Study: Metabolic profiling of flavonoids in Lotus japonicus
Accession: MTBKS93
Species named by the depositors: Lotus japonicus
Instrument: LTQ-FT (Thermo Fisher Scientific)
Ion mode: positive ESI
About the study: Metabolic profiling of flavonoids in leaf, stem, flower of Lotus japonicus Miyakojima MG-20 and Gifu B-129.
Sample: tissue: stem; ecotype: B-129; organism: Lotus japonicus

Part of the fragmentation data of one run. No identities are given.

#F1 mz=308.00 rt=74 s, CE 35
M/Z,rel. int.
174.92,9
179.95,4
201.87,39
202.73,2
203.02,3
208.04,8
209.00,16
215.95,4
222.80,5
243.91,97
245.00,30
245.86,5
265.82,58
266.82,7
267.66,2
279.90,100
280.91,12
281.83,2
281.96,2

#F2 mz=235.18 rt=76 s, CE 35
M/Z,rel. int.
85.93,100
87.00,6

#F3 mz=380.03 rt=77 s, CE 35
M/Z,rel. int.
309.87,10
310.86,38
311.86,100
312.83,13

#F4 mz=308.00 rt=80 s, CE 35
M/Z,rel. int.
174.94,15
179.96,3
201.93,43
202.91,4
207.99,10
208.74,3
209.08,11
222.87,4
237.75,5
243.93,100
244.96,28
246.05,3
261.04,4
265.82,80
266.81,9
267.17,2
279.88,92
280.94,13
281.90,3

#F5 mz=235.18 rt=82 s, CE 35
M/Z,rel. int.
85.93,100
87.01,6

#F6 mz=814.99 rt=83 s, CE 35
M/Z,rel. int.
241.94,10
243.87,5
307.90,3
341.86,4
343.82,18
344.82,2
345.95,17
346.74,2
347.82,3
437.90,78
438.94,12
439.92,100
440.74,6
441.01,10
441.92,18
455.15,5
455.41,5
455.66,4
456.92,3
457.11,3
457.53,5
457.72,4
531.83,10
533.86,12
535.86,4
536.08,3
616.80,4
617.00,5
618.09,2
618.82,3
619.17,7
681.12,2
737.77,3
738.77,3
804.37,3
804.85,3

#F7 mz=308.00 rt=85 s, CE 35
M/Z,rel. int.
174.94,12
179.77,2
179.99,4
201.90,33
202.94,3
208.01,10
208.95,11
210.05,2
215.96,2
222.81,3
237.87,4
243.95,92
245.00,27
245.96,4
265.83,67
266.83,7
267.80,2
279.95,100
280.91,14
282.04,2

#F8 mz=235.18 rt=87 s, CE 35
M/Z,rel. int.
85.97,100
86.96,6

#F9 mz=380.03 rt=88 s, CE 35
M/Z,rel. int.
309.92,13
310.88,41
311.87,100
312.85,11

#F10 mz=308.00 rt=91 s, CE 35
M/Z,rel. int.
174.86,11
180.03,7
201.94,39
202.89,3
207.98,12
208.98,12
215.91,3
216.85,2
237.77,3
239.93,2
243.99,97
245.01,25
245.86,3
246.04,3
261.09,2
265.91,78
266.84,10
279.93,100
280.88,11
281.90,3

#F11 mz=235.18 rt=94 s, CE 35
M/Z,rel. int.
86.00,100
86.99,6

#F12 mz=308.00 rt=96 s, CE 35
M/Z,rel. int.
174.90,14
177.11,4
179.85,3
201.84,39
202.80,6
204.02,3
207.97,10
208.93,12
210.00,3
216.03,3
222.90,2
237.85,3
243.92,96
244.92,25
245.92,5
261.02,3
265.82,77
266.82,8
279.96,100
280.99,13
281.93,3

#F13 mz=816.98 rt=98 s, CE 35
M/Z,rel. int.
241.94,8
244.05,4
257.80,2
342.05,2
343.74,7
343.95,7
345.88,13
347.82,7
437.95,40
438.90,10
439.90,100
440.81,15
441.83,45
442.82,7
443.72,4
444.02,3
455.34,4
457.42,7
457.76,3
532.03,6
532.88,3
533.74,8
533.95,10
535.09,3
535.92,5
551.94,2
618.98,6
619.77,3
620.96,3
621.18,3
720.51,2

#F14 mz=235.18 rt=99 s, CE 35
M/Z,rel. int.
86.00,100
86.95,5

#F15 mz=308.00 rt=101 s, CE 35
M/Z,rel. int.
105.90,2
174.87,14
175.82,2
179.82,3
180.03,3
201.91,32
207.98,11
209.02,15
215.94,5
222.92,4
237.81,4
243.92,94
244.97,22
245.97,3
260.85,2
261.09,2
265.86,61
266.70,6
266.89,6
279.92,100
280.91,14
281.82,2

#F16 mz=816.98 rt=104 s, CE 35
M/Z,rel. int.
241.93,6
243.84,4
343.85,8
345.92,14
347.86,7
437.88,34
438.91,9
439.91,100
440.91,13
441.90,39
442.88,2
443.77,4
455.64,4
457.21,4
457.72,5
531.65,2
531.90,4
533.91,13
534.88,2
535.85,5
617.00,4
619.00,6
621.00,3
786.40,2

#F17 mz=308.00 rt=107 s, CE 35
M/Z,rel. int.
174.86,8
180.00,5
201.95,29
202.90,4
207.95,6
208.99,7
210.09,3
215.89,3
226.85,2
237.90,4
244.00,100
245.00,30
246.10,3
265.87,62
266.87,9
279.99,98
280.95,15

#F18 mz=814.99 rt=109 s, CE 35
M/Z,rel. int.
241.95,11
244.00,6
259.78,2
341.95,7
343.90,13
345.83,21
346.86,3
347.82,2
401.86,3
437.91,94
438.95,21
439.90,100
440.90,10
441.86,27
454.60,2
455.09,3
455.48,6
457.25,5
457.63,5
531.91,14
533.00,3
533.97,18
535.58,2
536.03,3
616.83,3
617.00,3
617.18,3
618.05,3
618.89,6
619.11,6
681.18,3
723.00,3
731.89,2
738.16,2
738.70,3
804.13,3

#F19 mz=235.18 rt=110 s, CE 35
M/Z,rel. int.
85.90,100
86.95,5

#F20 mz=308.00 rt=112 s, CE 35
M/Z,rel. int.
166.90,2
174.91,11
176.96,2
179.93,6
181.10,2
201.87,33
207.99,14
209.01,10
215.98,4
222.73,4
237.82,3
238.04,3
243.91,92
244.90,24
261.00,3
261.16,2
265.81,64
266.77,7
267.78,3
279.91,100
280.96,12

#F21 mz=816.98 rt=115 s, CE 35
M/Z,rel. int.
241.84,6
242.08,6
243.98,3
342.05,3
343.86,11
345.91,17
347.86,4
437.91,47
438.87,10
439.82,100
440.84,14
441.87,42
442.91,4
443.87,4
457.41,6
457.70,5
459.41,3
531.72,4
531.92,5
533.68,12
533.91,15
534.88,4
535.85,7
616.98,5
619.02,6
620.13,2
720.95,2
722.71,3

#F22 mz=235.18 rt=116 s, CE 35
M/Z,rel. int.
85.91,100
86.95,6
193.73,2

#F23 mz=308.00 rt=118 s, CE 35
M/Z,rel. int.
174.95,10
177.06,3
179.88,5
201.83,32
202.78,3
208.00,11
208.96,15
215.93,3
222.83,2
237.82,2
243.95,100
244.99,25
245.96,2
261.09,3
265.91,77
266.55,2
266.89,8
279.95,92
280.91,15
281.93,2

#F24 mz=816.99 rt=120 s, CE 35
M/Z,rel. int.
241.94,5
243.92,4
244.08,4
259.79,2
341.97,2
343.96,9
345.91,16
347.90,4
437.99,41
438.91,7
439.09,5
439.91,100
440.83,16
441.86,42
442.77,3
442.92,4
443.85,4
455.39,3
457.04,4
457.47,10
459.41,2
531.82,3
532.09,3
532.90,3
533.92,13
534.83,3
535.00,3
535.65,3
535.87,5
618.91,5
620.95,2
786.37,2

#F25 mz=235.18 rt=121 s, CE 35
M/Z,rel. int.
85.92,100
86.95,7
193.87,2

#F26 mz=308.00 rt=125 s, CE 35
M/Z,rel. int.
173.90,3
174.95,11
179.94,4
201.86,35
202.89,3
208.00,8
208.97,13
222.84,3
237.82,5
243.90,100
244.92,27
245.95,3
260.99,3
265.82,76
266.75,8
267.76,3
268.01,2
279.92,97
280.96,14

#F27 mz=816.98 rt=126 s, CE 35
M/Z,rel. int.
241.87,5
242.12,6
243.90,5
259.86,3
343.89,11
345.94,16
346.97,4
347.91,8
403.87,2
437.87,48
438.41,3
438.87,7
439.88,100
440.95,18
441.94,49
442.79,4
443.00,5
443.87,5
455.39,3
456.44,2
457.00,4
457.47,10
459.00,2
459.39,5
531.84,5
533.80,13
534.03,16
534.48,3
534.89,4
535.73,5
535.95,7
618.84,4
619.05,6
620.82,3
722.78,2

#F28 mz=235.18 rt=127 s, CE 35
M/Z,rel. int.
85.96,100
86.95,7

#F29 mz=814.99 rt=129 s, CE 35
M/Z,rel. int.
241.99,8
243.95,5
259.75,3
341.93,3
343.46,4
343.92,15
345.91,13
347.87,8
437.91,73
438.95,11
439.92,100
440.77,7
440.94,9
441.91,24
454.94,2
455.51,7
456.45,2
457.43,5
457.62,4
531.69,8
531.95,9
533.88,14
534.96,3
535.82,6
616.74,2
617.03,5
618.77,5
618.90,5
619.13,7
619.98,3
620.91,3
737.75,3
738.73,3
804.59,2

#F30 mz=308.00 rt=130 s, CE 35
M/Z,rel. int.
174.90,14
180.01,5
201.91,42
202.92,3
207.91,9
208.98,12
215.90,2
237.92,3
243.96,90
244.96,29
245.95,3
265.83,63
266.84,10
267.86,4
279.84,100
280.83,10
281.78,4

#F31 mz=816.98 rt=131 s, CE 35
M/Z,rel. int.
241.96,10
243.91,4
245.86,2
340.20,2
341.76,2
341.92,2
343.81,9
345.90,15
347.93,6
437.83,40
438.89,7
439.89,100
440.45,3
440.92,14
441.92,40
442.73,3
442.96,4
443.92,6
455.29,2
455.52,2
457.54,8
459.43,3
459.80,2
531.90,4
533.86,11
534.85,3
535.77,7
616.82,4
619.00,5
621.09,6
720.86,3
743.69,2

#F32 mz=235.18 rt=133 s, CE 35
M/Z,rel. int.
85.96,100
86.98,6

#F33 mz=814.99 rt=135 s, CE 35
M/Z,rel. int.
241.94,9
243.96,7
259.78,3
341.81,3
343.83,14
344.99,3
345.94,19
347.86,5
401.93,4
437.31,4
437.87,90
438.96,17
439.87,100
440.91,15
441.90,31
454.95,3
455.55,4
455.72,6
457.54,9
459.41,3
531.81,11
532.83,3
533.41,3
533.83,19
535.90,4
536.08,4
617.00,7
619.13,5
620.86,3
720.99,3
737.77,6
738.00,3
738.78,5
790.00,3
803.79,3
804.22,6

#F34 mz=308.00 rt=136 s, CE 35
M/Z,rel. int.
174.90,12
179.91,2
180.09,2
201.91,37
202.83,3
208.02,8
208.98,12
215.98,3
222.82,4
237.87,3
243.95,77
244.93,27
245.98,5
265.82,58
266.83,5
279.99,100
280.99,11
281.93,2

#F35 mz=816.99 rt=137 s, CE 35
M/Z,rel. int.
241.90,10
243.86,4
244.04,3
343.92,12
345.90,17
347.84,8
437.90,42
438.95,13
439.90,100
440.86,17
441.91,41
442.88,6
443.87,5
455.44,3
457.25,5
457.49,6
459.56,3
531.80,5
532.82,2
533.86,16
534.80,3
535.87,5
616.96,3
617.14,3
618.97,6
619.21,5
620.77,3
620.99,3
720.64,2
777.77,2
786.35,4

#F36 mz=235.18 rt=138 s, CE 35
M/Z,rel. int.
85.96,100
86.96,6

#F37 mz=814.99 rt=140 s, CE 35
M/Z,rel. int.
241.94,11
243.86,3
341.69,4
341.96,4
343.94,15
344.92,2
345.95,16
347.95,7
437.96,65
438.96,13
439.92,100
440.92,11
441.90,27
455.18,4
455.67,5
457.39,8
459.66,4
531.86,11
533.00,2
533.88,12
535.90,5
616.98,7
619.01,6
720.84,2
738.45,4
738.70,4
738.90,3
787.12,2
804.32,4

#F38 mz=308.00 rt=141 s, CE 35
M/Z,rel. int.
174.83,9
179.98,5
201.87,40
202.91,4
207.98,8
209.04,13
222.87,2
237.82,6
243.99,100
244.99,25
246.00,3
260.99,2
265.90,65
266.83,8
267.82,2
279.85,96
280.92,12

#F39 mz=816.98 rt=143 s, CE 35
M/Z,rel. int.
241.94,5
243.95,8
288.91,3
341.95,2
343.84,9
344.61,3
345.70,13
345.95,14
346.85,3
347.87,10
437.82,39
438.81,12
439.83,100
440.84,15
441.88,37
442.76,4
442.99,3
443.86,4
455.58,4
455.80,3
457.17,4
457.53,3
459.17,3
459.49,4
531.91,4
533.74,15
534.67,2
534.99,6
535.61,2
535.91,9
617.00,2
618.95,7
620.95,5
720.63,3
720.81,4
778.08,2

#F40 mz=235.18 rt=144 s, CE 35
M/Z,rel. int.
85.91,100
86.93,5
